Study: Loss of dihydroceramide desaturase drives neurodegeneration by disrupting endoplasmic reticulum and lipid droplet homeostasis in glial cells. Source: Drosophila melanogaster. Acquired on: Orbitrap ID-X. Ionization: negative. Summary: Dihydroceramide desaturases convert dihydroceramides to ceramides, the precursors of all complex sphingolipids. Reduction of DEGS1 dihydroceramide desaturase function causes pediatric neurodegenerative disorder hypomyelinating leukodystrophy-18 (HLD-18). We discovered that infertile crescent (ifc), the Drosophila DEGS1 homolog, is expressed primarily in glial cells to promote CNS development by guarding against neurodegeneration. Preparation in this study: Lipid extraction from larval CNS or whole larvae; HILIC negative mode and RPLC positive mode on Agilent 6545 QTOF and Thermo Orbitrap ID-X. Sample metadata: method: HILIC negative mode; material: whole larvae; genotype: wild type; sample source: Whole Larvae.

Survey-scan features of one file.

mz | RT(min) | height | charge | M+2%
130.041 | 3.39 | 1.2e4 | - | -
148.049 | 3.39 | 1.2e4 | - | -
97.041 | 3.40 | 4.6e4 | - | -
147.045 | 3.42 | 1.3e5 | - | -
98.967 | 3.42 | 5.8e4 | - | -
96.977 | 3.42 | 1.6e4 | - | -
196.065 | 3.44 | 1.8e4 | - | -
129.019 | 3.46 | 6.6e4 | - | -
141.021 | 3.46 | 2.9e4 | - | -
164.076 | 3.46 | 1.6e4 | - | -
142.999 | 3.47 | 5.6e4 | - | -
88.040 | 3.47 | 3.6e4 | - | -
94.925 | 3.47 | 3.4e4 | - | -
172.063 | 3.47 | 1.6e4 | - | -
92.928 | 3.48 | 5.3e4 | - | -
88.040 | 3.48 | 4.1e4 | - | -
121.051 | 3.48 | 1.7e4 | - | -
164.068 | 3.48 | 1.3e4 | - | -
157.027 | 3.48 | 1.2e4 | - | -
200.048 | 3.49 | 6.7e4 | 1 | 71
157.052 | 3.49 | 2.8e4 | - | -
141.021 | 3.49 | 2.6e4 | - | -
225.025 | 3.49 | 1.8e4 | - | -
136.052 | 3.49 | 1.7e4 | - | -
92.928 | 3.52 | 5.8e4 | - | -
97.041 | 3.52 | 4.8e4 | - | -
99.009 | 3.52 | 5.1e4 | - | -
99.020 | 3.55 | 3.5e4 | - | -
134.895 | 3.56 | 7.7e4 | - | -
97.041 | 3.56 | 5.0e4 | - | -
96.977 | 3.56 | 1.4e4 | - | -
142.999 | 3.57 | 5.6e4 | - | -
91.022 | 3.58 | 4.2e4 | - | -
92.928 | 3.59 | 5.9e4 | - | -
134.074 | 3.60 | 1.3e4 | - | -
97.041 | 3.60 | 4.9e4 | - | -
70.946 | 3.60 | 2.2e4 | - | -
72.943 | 3.60 | 1.9e4 | - | -
128.999 | 3.60 | 1.3e4 | - | -
130.041 | 3.60 | 1.3e4 | - | -
199.038 | 3.61 | 6.1e4 | 1 | 32
91.030 | 3.61 | 2.1e4 | - | -
94.925 | 3.62 | 3.3e4 | - | -
196.065 | 3.63 | 1.8e4 | - | -
168.041 | 3.64 | 1.3e4 | - | -
83.025 | 3.65 | 6.5e4 | - | -
99.009 | 3.66 | 5.9e4 | - | -
173.009 | 3.66 | 6.1e4 | - | -
113.036 | 3.66 | 3.7e4 | - | -
134.074 | 3.66 | 2.3e4 | - | -
196.065 | 3.66 | 2.1e4 | - | -
140.976 | 3.67 | 1.3e4 | - | -
134.895 | 3.69 | 6.4e4 | - | -
111.009 | 3.69 | 3.5e4 | 1 | -
129.019 | 3.70 | 9.6e4 | - | -
98.967 | 3.70 | 8.3e4 | - | -
97.041 | 3.70 | 5.1e4 | - | -
119.025 | 3.70 | 3.7e4 | 1 | -
441.117 | 3.70 | 2.4e4 | 1 | 41
202.069 | 3.70 | 2.4e4 | - | -
142.973 | 3.70 | 1.2e4 | - | -
208.986 | 3.71 | 1.4e5 | 1 | 30
155.002 | 3.71 | 3.6e4 | - | -
141.031 | 3.71 | 2.0e4 | - | -
228.010 | 3.71 | 1.5e4 | - | -
226.013 | 3.71 | 4.1e4 | - | -
267.065 | 3.72 | 3.6e4 | - | -
91.030 | 3.72 | 2.3e4 | - | -
96.977 | 3.72 | 1.8e4 | - | -
99.009 | 3.73 | 7.6e4 | - | -
87.009 | 3.73 | 3.3e4 | - | -
852.331 | 3.74 | 1.3e4 | - | -
864.989 | 3.74 | 2.4e4 | - | -
572.135 | 3.74 | 2.4e4 | - | -
267.062 | 3.74 | 1.9e4 | - | -
179.054 | 3.74 | 1.6e4 | - | -
267.059 | 3.74 | 1.2e4 | - | -
129.019 | 3.75 | 9.0e4 | - | -
142.999 | 3.75 | 7.9e4 | - | -
97.041 | 3.75 | 4.6e4 | - | -
113.036 | 3.75 | 3.7e4 | - | -
156.041 | 3.75 | 3.6e4 | 1 | -
178.064 | 3.75 | 2.0e4 | - | -
108.020 | 3.75 | 1.4e4 | - | -
303.039 | 3.75 | 1.3e4 | - | -
98.967 | 3.76 | 9.3e4 | - | -
267.065 | 3.76 | 6.2e4 | - | -
90.010 | 3.76 | 3.6e4 | - | -
173.488 | 3.76 | 2.5e4 | - | -
92.025 | 3.76 | 2.4e4 | - | -
91.030 | 3.76 | 2.4e4 | - | -
274.062 | 3.76 | 1.8e4 | - | -
76.970 | 3.77 | 4.1e4 | - | -
267.087 | 3.77 | 1.4e4 | - | -
267.082 | 3.78 | 5.3e4 | - | -
166.064 | 3.78 | 3.5e4 | - | -
173.489 | 3.78 | 2.4e4 | - | -
117.020 | 3.78 | 1.9e4 | - | -
840.004 | 3.78 | 1.8e4 | 3 | -
269.078 | 3.78 | 6.1e4 | 1 | -
573.129 | 3.78 | 5.3e4 | - | -
572.135 | 3.78 | 3.8e4 | - | -
864.323 | 3.78 | 2.5e4 | 3 | -
865.323 | 3.78 | 2.2e4 | - | -
91.030 | 3.78 | 2.2e4 | - | -
535.152 | 3.78 | 2.0e4 | 1 | -
774.247 | 3.78 | 1.7e4 | - | -
238.085 | 3.78 | 1.2e4 | - | -
164.072 | 3.79 | 1.8e5 | - | -
202.072 | 3.79 | 3.7e4 | - | -
304.047 | 3.79 | 1.7e4 | - | -
131.091 | 3.80 | 1.5e5 | 1 | -
268.071 | 3.80 | 9.5e4 | - | -
112.986 | 3.80 | 5.2e4 | - | -
134.074 | 3.80 | 4.2e4 | 1 | -
135.030 | 3.80 | 2.2e4 | - | -
571.132 | 3.81 | 2.0e5 | - | -
202.084 | 3.81 | 3.1e4 | - | -
202.057 | 3.81 | 1.8e4 | - | -
194.082 | 3.81 | 1.6e4 | - | -
135.031 | 3.81 | 1.4e5 | - | -
506.167 | 3.81 | 3.9e4 | 1 | -
157.052 | 3.81 | 2.9e4 | - | -
863.988 | 3.81 | 2.0e4 | - | -
276.059 | 3.81 | 1.2e4 | - | -
178.064 | 3.82 | 2.4e4 | - | -
535.156 | 3.82 | 2.3e4 | 1 | -
305.018 | 3.82 | 1.8e4 | - | -
774.249 | 3.83 | 1.2e4 | 1 | 56
136.071 | 3.84 | 1.5e4 | - | -
508.164 | 3.84 | 1.5e4 | - | -
98.967 | 3.84 | 9.5e4 | - | -
572.136 | 3.84 | 2.8e4 | - | -
132.954 | 3.84 | 1.3e4 | - | -
267.085 | 3.85 | 2.5e4 | - | -
202.086 | 3.85 | 1.8e4 | - | -
134.074 | 3.86 | 3.3e4 | - | -
141.021 | 3.86 | 3.1e4 | - | -
157.052 | 3.86 | 2.7e4 | - | -
131.084 | 3.86 | 1.3e4 | - | -
130.957 | 3.88 | 3.0e4 | - | -
202.071 | 3.88 | 2.6e4 | - | -
164.072 | 3.88 | 1.6e5 | - | -
97.041 | 3.88 | 5.0e4 | - | -
254.698 | 3.88 | 3.3e4 | 3 | -
91.030 | 3.88 | 1.9e4 | - | -
169.098 | 3.88 | 1.6e4 | - | -
94.925 | 3.90 | 3.5e4 | - | -
98.967 | 3.91 | 1.0e5 | - | -
152.996 | 3.92 | 7.5e4 | - | -
173.009 | 3.92 | 7.2e4 | - | -
92.928 | 3.92 | 5.7e4 | - | -
151.026 | 3.93 | 1.6e5 | - | -
267.099 | 3.93 | 1.7e4 | - | -
137.036 | 3.93 | 1.6e4 | - | -
170.997 | 3.93 | 1.2e4 | - | -
256.094 | 3.94 | 3.4e4 | 1 | -
258.057 | 3.94 | 2.5e4 | 1 | -
210.932 | 3.94 | 1.5e4 | - | -
279.039 | 3.95 | 2.7e4 | - | -
388.172 | 3.96 | 1.1e5 | 1 | -
98.967 | 3.96 | 1.0e5 | - | -
92.928 | 3.96 | 6.1e4 | - | -
208.935 | 3.96 | 4.1e4 | - | -
94.925 | 3.96 | 4.0e4 | - | -
196.065 | 3.96 | 2.1e4 | - | -
142.973 | 3.96 | 1.8e4 | - | -
164.012 | 3.96 | 1.6e4 | - | -
166.064 | 3.97 | 6.0e4 | - | -
233.078 | 3.97 | 3.2e4 | - | -
168.061 | 3.97 | 2.2e4 | - | -
342.566 | 3.97 | 1.9e4 | 2 | -
148.063 | 3.97 | 1.6e4 | - | -
214.028 | 3.97 | 1.3e4 | - | -
330.918 | 3.97 | 1.2e4 | - | -
98.967 | 3.98 | 1.0e5 | - | -
686.141 | 3.98 | 2.7e4 | 1 | -
155.046 | 3.98 | 2.5e4 | - | -
198.955 | 3.98 | 2.4e4 | - | -
173.057 | 3.98 | 2.3e4 | - | -
380.156 | 3.98 | 1.6e4 | - | -
116.035 | 3.99 | 3.8e4 | - | -
174.077 | 3.99 | 1.9e4 | - | -
188.093 | 3.99 | 1.9e4 | - | -
178.051 | 4.00 | 1.8e5 | - | -
205.083 | 4.00 | 1.0e5 | 1 | -
70.946 | 4.00 | 2.5e4 | - | -
140.976 | 4.00 | 2.0e4 | - | -
72.943 | 4.00 | 1.8e4 | - | -
686.144 | 4.00 | 1.7e4 | - | -
87.973 | 4.00 | 1.3e4 | - | -
116.035 | 4.01 | 5.4e4 | - | -
187.098 | 4.01 | 4.7e4 | 1 | -
255.110 | 4.01 | 3.3e4 | 1 | -
114.020 | 4.01 | 1.9e4 | - | -
124.988 | 4.01 | 1.3e4 | - | -
237.088 | 4.02 | 1.8e5 | 1 | -
116.072 | 4.02 | 5.9e4 | 1 | -
278.125 | 4.02 | 3.9e4 | 1 | -
141.021 | 4.02 | 3.0e4 | - | -
